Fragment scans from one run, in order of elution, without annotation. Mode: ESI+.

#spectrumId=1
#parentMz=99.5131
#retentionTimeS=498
78.9919; 23
88.0054; 13
89.0039; 17
97.0115; 100

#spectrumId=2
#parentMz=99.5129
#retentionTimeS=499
76.9320; 6
87.0029; 15
88.0046; 39
91.0084; 11
96.0116; 12
97.0102; 100
98.0095; 15

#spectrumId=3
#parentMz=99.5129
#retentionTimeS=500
74.9388; 10
87.0033; 12
88.0051; 35
89.0028; 9
92.9496; 6
96.0155; 8
97.0098; 100
98.0072; 27

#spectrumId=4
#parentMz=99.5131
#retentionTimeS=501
88.0040; 55
90.5061; 29
97.0093; 100
97.9947; 52
99.5114; 80

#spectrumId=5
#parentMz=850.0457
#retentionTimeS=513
173.9979; 11
245.0220; 7
263.9088; 7
463.0242; 9
554.5439; 7
649.9471; 7
656.9902; 8
675.9780; 21
764.6319; 9
806.9979; 9
807.8278; 8
807.8796; 13
807.9132; 18
808.0045; 100
809.0117; 16
836.8658; 7
846.5771; 7
850.0459; 46

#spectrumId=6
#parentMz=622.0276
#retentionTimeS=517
123.9963; 9
184.8883; 8
227.9694; 8
271.9292; 12
272.9348; 8
294.1888; 10
305.8059; 9
330.9431; 8
351.9551; 9
393.9581; 10
477.9347; 9
478.0104; 12
526.8824; 9
540.0093; 20
558.0212; 13
619.3611; 17
619.8764; 8
622.0283; 100

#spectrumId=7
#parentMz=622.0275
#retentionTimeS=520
123.0120; 8
221.0651; 7
247.9315; 7
311.9401; 8
331.9392; 7
352.9760; 9
395.8018; 8
491.6907; 7
516.6990; 7
521.9090; 7
539.6442; 7
539.9825; 7
557.9963; 12
575.3662; 10
577.1452; 7
583.0169; 9
619.3682; 22
622.0206; 100

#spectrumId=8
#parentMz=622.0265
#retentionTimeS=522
82.9442; 7
233.1762; 8
235.0058; 7
265.9272; 8
288.9938; 8
332.9626; 7
337.1474; 7
348.0297; 7
371.9593; 7
509.4594; 9
540.0084; 10
556.6149; 7
574.3666; 10
579.4974; 8
602.0331; 7
619.3756; 20
620.3857; 14
622.0327; 100

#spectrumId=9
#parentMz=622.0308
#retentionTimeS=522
83.0222; 6
184.9692; 6
212.9190; 7
232.9225; 12
267.9908; 6
282.0460; 7
291.9378; 10
307.9039; 6
351.8738; 6
351.9692; 7
391.9785; 10
538.6503; 10
573.6321; 8
581.0193; 9
601.1450; 7
619.3270; 7
619.3663; 10
622.0269; 100

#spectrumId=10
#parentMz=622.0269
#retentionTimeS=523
254.8736; 7
254.9309; 12
274.9307; 7
287.9372; 9
393.9727; 17
394.9575; 8
411.9773; 7
432.7503; 6
437.0954; 7
457.9734; 7
469.3884; 11
572.8909; 8
580.6334; 7
589.9588; 6
597.9653; 6
619.3636; 16
620.3768; 11
622.0308; 100

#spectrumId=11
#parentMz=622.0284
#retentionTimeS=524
170.9626; 6
229.0052; 9
230.9448; 6
247.9358; 7
287.9611; 7
311.0087; 7
322.7853; 6
355.8412; 7
414.9977; 8
451.9065; 6
516.2930; 9
540.0058; 11
562.5743; 12
618.9625; 6
619.2553; 8
619.3367; 12
619.3708; 15
622.0301; 100

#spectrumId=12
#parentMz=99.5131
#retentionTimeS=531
87.9870; 21
88.0065; 24
88.0374; 32
90.9688; 25
97.0121; 100
97.0313; 40
97.9999; 20

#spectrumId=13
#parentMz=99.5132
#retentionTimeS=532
74.9341; 14
87.0006; 17
88.0043; 15
97.0105; 100
98.0090; 72

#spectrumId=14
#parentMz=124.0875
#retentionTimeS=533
80.0525; 11
101.9477; 5
116.9734; 9
124.0885; 100

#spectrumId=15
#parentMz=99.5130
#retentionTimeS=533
88.0037; 47
88.0258; 36
92.9438; 14
97.0080; 100
97.0662; 23
98.0067; 40

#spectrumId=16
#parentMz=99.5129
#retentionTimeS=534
88.0244; 9
97.0091; 100
98.0083; 11

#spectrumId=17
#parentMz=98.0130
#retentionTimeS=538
88.0027; 100
96.0081; 47
98.0119; 45

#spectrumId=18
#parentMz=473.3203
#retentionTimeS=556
214.9493; 6
249.0707; 27
302.8276; 8
305.1247; 36
306.1278; 15
337.1789; 8
347.9586; 6
361.1241; 6
361.1922; 100
362.2002; 20
363.1980; 10
417.2550; 46
418.2576; 10
418.7628; 8
439.8538; 7
471.3281; 14
471.3623; 12
473.3152; 89

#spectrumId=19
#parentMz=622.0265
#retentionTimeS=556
165.0337; 8
165.0521; 9
175.1328; 10
184.8979; 9
215.1673; 8
229.9250; 7
242.9516; 9
254.9409; 10
500.2973; 9
514.6579; 8
558.0154; 12
574.3603; 8
577.7511; 8
619.3163; 9
619.3918; 18
619.6118; 8
620.3959; 8
622.0287; 100

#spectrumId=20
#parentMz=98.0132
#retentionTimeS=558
88.0039; 100
98.0145; 18

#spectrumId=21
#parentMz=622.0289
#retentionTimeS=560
83.0214; 8
117.0901; 13
157.1239; 18
208.9701; 8
213.8587; 6
235.1629; 12
295.1904; 6
389.2837; 7
421.1393; 7
461.7227; 6
511.6879; 6
527.7936; 8
557.6313; 8
558.0182; 7
559.6433; 7
619.3732; 17
620.3708; 12
622.0273; 100

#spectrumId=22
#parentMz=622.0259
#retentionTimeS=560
90.9756; 7
117.0922; 9
157.1249; 14
158.1167; 7
184.8909; 13
186.9674; 11
233.1899; 9
273.2013; 9
276.7397; 9
293.2028; 10
395.7870; 11
474.0073; 11
556.6173; 8
619.2938; 7
619.3633; 17
620.3750; 12
620.4094; 9
622.0314; 100

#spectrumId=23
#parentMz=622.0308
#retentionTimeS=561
87.0455; 5
117.0956; 5
157.1176; 4
175.1314; 5
192.0032; 5
206.1327; 7
233.1770; 6
245.9277; 4
247.9380; 6
322.7251; 5
393.9748; 10
395.9830; 5
413.9741; 9
540.0081; 7
573.3629; 4
619.3738; 14
620.3625; 5
622.0316; 100

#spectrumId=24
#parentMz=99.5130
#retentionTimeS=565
76.9323; 22
81.9389; 15
88.0059; 24
97.0103; 100
98.0054; 22

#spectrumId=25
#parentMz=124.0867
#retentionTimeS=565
84.0564; 4
115.9496; 8
115.9665; 8
116.9797; 9
124.0890; 100

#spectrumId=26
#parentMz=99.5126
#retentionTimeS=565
78.9996; 31
88.0050; 26
90.9001; 9
97.0086; 100

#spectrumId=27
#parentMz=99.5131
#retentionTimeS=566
87.9783; 7
88.0031; 32
97.0103; 100

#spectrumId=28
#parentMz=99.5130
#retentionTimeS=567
88.0048; 30
96.0105; 13
97.0108; 100
98.0061; 10

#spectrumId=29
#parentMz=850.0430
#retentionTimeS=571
140.0712; 9
299.8107; 15
306.2718; 10
319.9264; 10
339.9409; 10
576.1843; 11
583.9643; 9
586.6768; 11
604.5709; 11
677.9622; 9
680.4742; 10
698.9793; 9
732.5338; 9
742.5119; 10
808.0044; 100
809.0040; 31
846.4701; 10
850.0516; 43

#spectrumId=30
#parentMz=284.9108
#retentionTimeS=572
117.9613; 38
126.0444; 17
211.8932; 26
221.8678; 34
233.8960; 17
238.8260; 17
243.8971; 30
254.8949; 22
256.8895; 17
261.8931; 69
262.9013; 36
279.9079; 100
280.9075; 25
281.9045; 46
282.8990; 23
283.1194; 23
283.1478; 23
283.2884; 27

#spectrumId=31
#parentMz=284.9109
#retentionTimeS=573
210.8732; 20
213.1618; 12
228.8967; 40
233.8984; 24
240.2776; 15
243.8803; 14
244.0311; 14
244.8791; 12
252.9102; 13
256.8788; 14
258.8855; 25
259.9034; 28
261.8936; 100
262.8967; 26
263.8907; 28
279.9062; 24
280.9211; 20
281.9038; 30

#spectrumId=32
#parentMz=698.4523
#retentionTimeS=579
87.0447; 11
184.0738; 19
185.0707; 4
191.9064; 6
261.1093; 4
313.1996; 4
473.2740; 4
530.5814; 5
594.9016; 4
615.2959; 5
621.3859; 4
636.8701; 6
675.4451; 7
695.4494; 4
695.9843; 24
696.4812; 17
696.8385; 4
698.4530; 100

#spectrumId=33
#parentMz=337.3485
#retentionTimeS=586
81.0435; 91
81.0684; 78
85.0961; 59
110.1036; 50
111.1152; 100
136.9876; 47
153.1234; 88
162.9062; 56
166.0524; 69
184.0743; 75
195.1135; 41
196.8680; 78
228.8857; 56
233.9076; 59
254.8675; 78
274.1560; 59
318.2221; 59
319.3380; 72

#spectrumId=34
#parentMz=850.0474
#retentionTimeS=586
195.8098; 18
222.9427; 13
278.8441; 11
371.9736; 11
378.3099; 10
384.7319; 10
499.0421; 11
509.3162; 11
589.0017; 13
609.5835; 10
635.9749; 10
675.9879; 12
765.0264; 10
805.4895; 10
807.9901; 100
809.0203; 24
846.3974; 11
850.0557; 78

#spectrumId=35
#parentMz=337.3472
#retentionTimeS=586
81.0711; 6
86.1046; 9
95.0833; 10
111.1180; 9
218.8663; 8
252.9078; 5
254.8671; 7
275.0774; 5
275.2091; 7
290.8820; 4
292.8737; 11
295.8807; 9
300.8795; 9
308.7856; 6
320.3136; 9
329.2576; 13
332.7899; 7
337.3452; 100

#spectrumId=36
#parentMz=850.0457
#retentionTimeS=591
107.0229; 10
142.9391; 7
258.9657; 8
259.9516; 10
319.9390; 15
329.1558; 10
339.9422; 9
342.7797; 8
443.7276; 8
452.6911; 12
462.1392; 7
792.9907; 8
799.8609; 7
807.9985; 100
808.0843; 8
809.0107; 12
846.5894; 9
850.0499; 35

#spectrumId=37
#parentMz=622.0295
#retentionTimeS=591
175.1224; 10
233.9045; 8
274.9239; 7
285.9539; 8
342.8033; 7
371.9731; 8
393.9630; 12
413.9937; 8
477.9811; 7
536.6607; 7
540.0039; 11
572.7114; 7
579.9434; 8
618.3706; 9
619.3632; 25
619.3939; 17
620.3667; 12
622.0328; 100

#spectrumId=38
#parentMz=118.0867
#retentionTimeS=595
76.9328; 10
118.0855; 100

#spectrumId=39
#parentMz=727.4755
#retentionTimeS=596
87.0434; 9
88.0505; 2
184.0744; 7
282.8255; 3
287.1927; 4
316.2150; 3
475.2971; 4
522.3228; 3
536.1486; 3
548.6281; 2
690.2376; 3
698.9620; 3
704.4669; 4
704.9689; 3
724.7246; 3
724.9959; 15
725.4973; 16
727.4735; 100

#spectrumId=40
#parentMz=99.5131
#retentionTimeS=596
88.0047; 32
89.0032; 30
97.0099; 100
98.0078; 15

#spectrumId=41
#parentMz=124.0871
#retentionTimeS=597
115.9650; 16
124.0878; 100

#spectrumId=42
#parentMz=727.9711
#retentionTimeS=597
80.9446; 3
81.0315; 4
87.0289; 3
87.0436; 21
261.1598; 4
304.8311; 3
447.3433; 4
516.3090; 3
681.9448; 3
704.4633; 3
704.9749; 3
705.4929; 4
706.8503; 3
724.9962; 29
725.3702; 4
725.4977; 24
726.0107; 7
727.9754; 100

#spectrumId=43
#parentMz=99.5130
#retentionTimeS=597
88.0038; 35
92.9483; 6
97.0102; 100
97.0335; 5

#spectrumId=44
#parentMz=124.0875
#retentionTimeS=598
115.9658; 11
124.0869; 100

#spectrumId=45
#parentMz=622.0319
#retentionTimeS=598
250.9118; 8
261.1682; 7
269.1352; 7
282.2230; 16
284.8141; 10
287.9498; 7
309.9565; 7
311.8944; 7
395.9573; 7
414.0051; 11
438.9596; 7
476.0057; 7
478.0008; 7
538.8105; 7
544.7652; 7
619.3723; 15
620.3629; 10
622.0327; 100

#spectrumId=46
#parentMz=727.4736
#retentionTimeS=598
81.0350; 3
87.0456; 13
88.0525; 4
165.0834; 4
203.1231; 5
258.1614; 5
418.2690; 3
602.9684; 4
704.4786; 7
704.9794; 5
705.4617; 9
707.4650; 5
725.0002; 18
725.0752; 3
725.2331; 3
725.3511; 3
725.4922; 16
727.4720; 100

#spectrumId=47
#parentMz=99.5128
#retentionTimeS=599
88.0046; 100
92.0081; 29
96.9955; 18
97.0102; 81
98.0117; 17

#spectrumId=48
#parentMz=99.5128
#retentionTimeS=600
88.0071; 12
97.0098; 100
98.0091; 12

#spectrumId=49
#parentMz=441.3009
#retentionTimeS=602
82.9456; 4
184.8936; 6
207.1363; 4
220.8604; 6
241.8897; 5
248.0318; 7
283.0639; 5
300.8086; 4
302.8294; 4
315.1572; 9
323.7831; 4
386.8424; 5
392.7980; 4
398.7296; 5
399.2325; 4
421.3164; 8
439.1953; 11
441.3018; 100

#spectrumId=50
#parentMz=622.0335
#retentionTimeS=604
142.9465; 8
166.1284; 7
243.0201; 6
269.9387; 13
284.8152; 6
285.9558; 6
320.9788; 5
340.9089; 6
346.7819; 6
351.9687; 8
448.7491; 7
450.2807; 6
537.6494; 6
540.0047; 9
547.2187; 6
619.3689; 25
620.3621; 6
622.0304; 100

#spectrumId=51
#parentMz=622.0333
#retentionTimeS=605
82.9502; 7
184.0750; 9
204.9679; 8
227.8965; 8
289.0867; 6
291.1961; 6
413.9609; 6
447.9932; 6
458.7671; 8
477.9867; 7
490.9442; 6
537.6560; 6
558.0023; 9
573.3582; 7
619.3703; 46
619.4222; 16
620.3646; 15
622.0310; 100

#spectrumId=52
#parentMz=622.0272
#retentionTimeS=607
117.0919; 23
175.1335; 8
191.9489; 9
228.9029; 11
254.1767; 10
287.9467; 9
290.9318; 8
309.0299; 11
400.7497; 11
413.9821; 13
460.4829; 8
497.9734; 9
539.6239; 8
573.3561; 9
582.8453; 9
604.4056; 8
619.3671; 34
622.0238; 100

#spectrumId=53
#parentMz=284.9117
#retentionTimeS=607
192.8746; 17
210.8852; 12
229.8997; 14
233.9008; 23
235.8991; 15
238.8706; 38
242.2845; 14
243.8837; 13
251.9138; 13
256.8651; 12
261.8706; 26
261.8979; 81
263.8944; 25
279.9053; 100
281.9045; 15
283.1001; 12
283.1575; 12
283.3125; 15

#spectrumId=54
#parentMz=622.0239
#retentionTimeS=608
140.0696; 10
180.8822; 13
184.0788; 11
227.9290; 10
228.9124; 15
274.9306; 10
284.8207; 11
285.8153; 17
288.9970; 10
310.8275; 11
351.9635; 11
540.0062; 17
573.3618; 11
588.7216; 11
618.4086; 20
619.3708; 65
620.3754; 28
622.0323; 100

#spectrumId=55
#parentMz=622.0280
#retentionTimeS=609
80.9508; 7
194.9950; 6
269.9304; 6
289.9505; 6
352.0091; 7
411.9966; 8
516.8057; 8
540.0101; 6
551.7001; 6
556.9991; 5
558.0532; 7
558.6595; 6
574.3607; 7
619.1450; 6
619.3658; 37
619.4268; 11
620.3796; 11
622.0256; 100

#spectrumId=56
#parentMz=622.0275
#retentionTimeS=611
183.0840; 12
184.8868; 20
212.9137; 13
242.8400; 13
300.8079; 11
314.2699; 11
333.9491; 13
357.9831; 11
363.1902; 11
389.7709; 11
455.9738; 15
477.9988; 13
515.3416; 24
618.3602; 13
618.4047; 23
619.3543; 43
620.3515; 12
622.0341; 100

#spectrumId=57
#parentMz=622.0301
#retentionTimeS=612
185.9465; 6
208.9905; 6
212.9101; 6
292.2251; 8
393.9702; 9
402.9664; 6
414.6785; 6
466.3523; 6
475.9846; 6
476.3437; 8
478.9716; 10
540.0032; 18
573.3488; 10
619.3652; 35
619.7963; 7
620.3625; 10
620.4095; 6
622.0300; 100

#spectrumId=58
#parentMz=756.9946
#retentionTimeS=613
81.0288; 3
87.0433; 8
184.0732; 9
280.1789; 3
316.2091; 2
446.7305; 2
516.8727; 2
591.3716; 2
675.4575; 2
704.4689; 4
733.4971; 7
733.9859; 5
734.4808; 2
754.0172; 32
754.4520; 3
754.5272; 22
755.0177; 11
756.9992; 100

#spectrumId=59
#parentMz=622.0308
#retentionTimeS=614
261.9499; 7
284.8106; 10
285.8186; 7
289.8371; 7
317.0834; 7
335.9373; 8
395.8721; 7
432.7589; 8
450.7517; 8
476.0014; 8
516.3196; 8
524.4726; 8
539.6537; 11
554.6259; 11
618.8667; 9
619.3614; 36
620.3882; 10
622.0329; 100

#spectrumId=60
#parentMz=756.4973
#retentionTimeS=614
87.0453; 7
184.0768; 7
287.1873; 5
303.8892; 2
316.2093; 2
335.7104; 3
417.2507; 3
427.7215; 3
534.3447; 3
647.4070; 2
669.3764; 3
704.4722; 3
733.4839; 3
733.9871; 6
754.0200; 31
754.5158; 16
754.5671; 4
756.4977; 100

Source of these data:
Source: Mus musculus
Acquired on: Bruker impact HD (Q-TOF)
Preparation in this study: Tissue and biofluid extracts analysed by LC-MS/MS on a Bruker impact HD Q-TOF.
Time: embryonic day 17.5
Treatment: saline (vehicle control)
Material: serum
Study: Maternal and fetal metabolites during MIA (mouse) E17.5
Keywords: Microbiome, pregnancy, fetomaternal
